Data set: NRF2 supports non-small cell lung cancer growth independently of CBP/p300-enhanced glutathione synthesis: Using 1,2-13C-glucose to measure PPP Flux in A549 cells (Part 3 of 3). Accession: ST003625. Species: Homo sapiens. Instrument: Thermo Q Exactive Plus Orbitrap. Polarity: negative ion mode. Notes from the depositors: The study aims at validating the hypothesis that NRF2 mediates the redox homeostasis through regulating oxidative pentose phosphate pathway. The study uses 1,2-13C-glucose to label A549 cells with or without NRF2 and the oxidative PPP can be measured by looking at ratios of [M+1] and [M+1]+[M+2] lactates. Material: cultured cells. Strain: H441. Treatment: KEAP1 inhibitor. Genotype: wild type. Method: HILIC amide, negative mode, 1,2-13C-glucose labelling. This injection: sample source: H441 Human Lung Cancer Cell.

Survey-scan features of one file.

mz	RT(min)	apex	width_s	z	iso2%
133.013	5.09	2.6e8	5	1	11
242.080	5.09	1.7e8	4	1	1
168.042	5.09	1.3e8	4	1	1
228.064	5.09	2.4e7	4	1	1
115.003	5.09	1.9e7	5	1	11
425.146	5.09	1.1e7	3	1	3
197.057	5.09	6.7e6	5	1	3
608.213	5.09	5.4e6	3	1	5
280.036	5.09	5.3e6	6	1	-
78.958	5.09	1.7e7	1	-	-
60.016	5.13	1.3e7	2	1	-
88.987	5.13	9.1e6	2	1	-
581.034	5.14	6.3e6	2	1	30
579.028	5.14	6.2e6	2	1	-
60.016	5.15	1.2e7	1	-	-
88.987	5.16	8.2e6	2	-	-
60.016	5.17	1.3e7	2	-	-
141.016	5.17	2.0e7	9	-	-
88.987	5.18	7.9e6	6	-	-
78.958	5.18	7.4e6	2	-	-
60.016	5.21	1.2e7	2	-	-
78.958	5.21	7.4e6	7	-	-
134.017	5.23	6.8e6	2	-	-
305.069	5.24	8.2e7	2	2	-
611.145	5.24	3.3e7	2	1	17
172.957	5.24	5.5e6	2	-	-
197.057	5.24	5.9e6	3	-	-
60.016	5.25	1.1e7	1	-	-
60.016	5.26	1.3e7	2	-	-
141.016	5.26	1.7e7	2	-	-
141.016	5.28	2.1e7	5	-	-
60.016	5.28	1.3e7	2	-	-
61.017	5.29	5.3e6	3	-	-
88.987	5.31	7.8e6	3	-	-
60.016	5.31	1.4e7	2	1	-
88.987	5.34	7.9e6	2	-	-
60.016	5.35	1.3e7	3	1	-
60.016	5.36	1.3e7	2	1	-
88.987	5.36	7.7e6	3	-	-
173.104	5.39	1.6e7	1	-	-
